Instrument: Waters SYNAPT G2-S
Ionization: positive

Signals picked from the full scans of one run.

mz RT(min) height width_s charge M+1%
402.357 8.18 2.7e4 4 1 25
489.209 8.18 1.3e4 3 - -
505.183 8.18 9.7e3 3 - -
496.339 8.20 1.2e5 3 - -
335.125 8.20 2.3e4 4 - -
351.099 8.20 1.5e4 4 - -
600.431 8.20 1.3e4 10 1 31
644.457 8.20 1.1e4 10 1 39
517.334 8.22 1.2e4 4 1 28
556.405 8.22 9.5e3 8 1 34
284.331 8.25 5.4e4 5 1 18
326.378 8.32 3.0e4 4 1 21
522.355 8.32 2.7e4 5 1 26
482.360 8.36 2.3e4 4 - -
360.363 8.42 2.5e4 4 1 27
360.363 8.54 1.1e5 4 1 24
430.389 8.59 1.6e4 5 1 29
556.441 8.75 1.2e4 4 1 32
468.389 8.77 1.5e4 3 1 25
512.415 8.77 1.4e4 3 1 30
524.370 8.77 1.1e4 4 - -
363.310 8.79 1.5e4 4 1 21
407.337 8.79 1.2e4 4 - -
269.099 8.86 1.3e4 5 - -
526.431 9.04 9.0e3 4 1 30
726.535 9.31 1.0e4 7 1 37
391.342 9.32 1.1e4 4 1 24
682.509 9.32 1.0e4 8 1 40
413.266 9.98 2.8e4 5 1 24
429.239 9.98 2.7e4 5 1 24
393.297 9.98 2.0e4 4 - -
409.271 9.98 9.2e3 4 - -
457.271 10.48 1.1e4 15 1 26
441.297 10.48 9.9e3 16 1 31
826.624 10.67 9.3e3 10 1 56
509.323 10.70 5.8e4 4 1 25
493.349 10.70 2.7e4 4 1 27
327.253 10.70 1.7e4 4 1 16
488.393 10.70 1.2e4 4 1 31
782.597 10.75 1.1e4 9 1 45
738.571 10.78 9.5e3 10 1 48
550.628 10.85 6.4e4 12 1 38
663.452 11.32 1.7e4 8 1 52
685.434 11.32 1.3e4 8 1 40
701.409 11.32 1.1e4 8 1 42
537.354 11.64 9.1e4 4 1 27
521.380 11.64 4.1e4 4 1 27
516.425 11.64 2.6e4 4 1 30
355.284 11.64 1.6e4 4 1 26
1019.772 11.64 8.9e3 4 1 67
522.597 12.82 1.3e4 8 1 38
565.386 13.00 4.8e4 5 1 30
549.412 13.00 2.2e4 6 1 31
544.457 13.00 1.7e4 6 1 30
214.918 13.10 3.3e4 3 - -
139.988 13.10 9.0e3 3 - -
985.535 13.17 1.1e4 7 - -
1101.486 13.17 9.7e3 5 3 261
1036.789 13.17 9.2e3 7 - -
1170.386 13.20 5.5e4 6 - -
1101.126 13.20 4.9e4 5 - -
1040.351 13.20 4.2e4 6 - -
1040.177 13.20 4.2e4 5 - -
1039.564 13.20 4.1e4 5 1 14
1170.275 13.20 3.8e4 5 - -
1040.230 13.20 3.7e4 5 - -
984.853 13.20 3.6e4 5 1 24
1170.080 13.20 3.5e4 5 - -
1097.726 13.20 3.4e4 5 - -
1100.538 13.20 3.2e4 5 1 26
1097.532 13.20 3.1e4 5 - -
985.484 13.20 3.1e4 5 - -
1036.896 13.20 3.1e4 6 - -
1166.330 13.20 2.9e4 5 - -
1040.291 13.20 2.8e4 5 - -
1040.450 13.20 2.6e4 5 - -
985.586 13.20 2.5e4 5 - -
1039.452 13.20 2.3e4 5 - -
1100.715 13.20 2.3e4 6 1 25
1036.735 13.20 2.2e4 5 - -
1097.664 13.20 2.2e4 5 - -
1181.577 13.20 2.2e4 6 - -
1170.452 13.20 2.0e4 5 3 110
1181.895 13.20 1.9e4 5 - -
1040.515 13.20 1.8e4 6 - -
982.057 13.20 1.8e4 5 - -
984.753 13.20 1.8e4 5 - -
1039.293 13.20 1.7e4 9 - -
1097.957 13.20 1.7e4 6 - -
1112.261 13.20 1.7e4 6 - -
1169.140 13.20 1.7e4 5 1 35
1101.369 13.20 1.6e4 6 - -
1181.709 13.20 1.6e4 6 - -
1101.424 13.20 1.5e4 5 - -
1036.626 13.20 1.5e4 6 - -
1039.344 13.20 1.5e4 5 3 122
1169.008 13.20 1.5e4 5 1 32
985.801 13.20 1.4e4 5 - -
1169.402 13.20 1.4e4 7 2 154
1036.952 13.20 1.4e4 5 - -
985.387 13.20 1.3e4 5 - -
1100.892 13.20 1.3e4 5 - -
1097.600 13.20 1.2e4 6 - -
1101.312 13.20 1.2e4 5 3 165
1170.204 13.20 1.2e4 6 - -
1100.362 13.20 1.1e4 5 - -
984.639 13.20 1.1e4 5 1 76
1100.601 13.20 1.1e4 6 - -
1182.019 13.20 1.0e4 6 - -
1050.469 13.20 9.4e3 7 - -
986.013 13.20 8.9e3 5 - -
1036.844 13.22 2.8e4 5 - -
1040.402 13.22 1.8e4 6 - -
936.260 13.22 1.6e4 4 - -
1181.661 13.23 1.2e4 6 - -
